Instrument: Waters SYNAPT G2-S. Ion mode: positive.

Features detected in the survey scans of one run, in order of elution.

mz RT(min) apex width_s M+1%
454.829 10.97 3.5e2 44 -
172.112 10.97 2.9e2 112 -
612.175 10.97 2.6e2 51 -
579.925 11.03 1.0e3 12 -
135.003 11.03 7.8e2 173 -
283.225 11.03 4.8e2 144 -
153.103 11.03 4.2e2 92 -
152.023 11.03 2.6e2 31 -
399.305 11.03 2.6e2 33 -
214.253 11.03 2.5e2 28 -
138.066 11.03 2.0e2 25 -
150.977 11.11 6.2e2 61 -
702.862 11.11 4.6e2 121 -
556.859 11.11 4.3e2 56 -
273.131 11.11 3.5e2 64 -
421.326 11.11 3.1e2 16 -
428.828 11.11 3.0e2 117 -
269.136 11.11 2.8e2 59 -
202.134 11.11 2.7e2 44 -
844.782 11.11 2.1e2 36 -
375.214 11.17 1.3e3 228 -
373.219 11.17 6.4e2 112 -
410.853 11.17 5.4e2 76 -
734.808 11.17 5.3e2 99 -
640.816 11.17 4.7e2 49 -
708.815 11.17 4.3e2 25 -
247.168 11.17 4.3e2 31 -
761.562 11.17 4.2e2 44 -
277.105 11.17 3.9e2 188 -
338.344 11.17 3.8e2 36 -
714.749 11.17 2.4e2 53 -
412.852 11.17 2.2e2 31 -
221.140 11.17 2.2e2 23 -
446.887 11.25 1.9e3 97 -
226.159 11.25 6.5e2 185 -
761.572 11.25 6.4e2 36 -
259.115 11.25 5.1e2 175 -
787.583 11.25 4.8e2 28 -
818.771 11.25 4.2e2 28 -
300.884 11.25 3.9e2 48 -
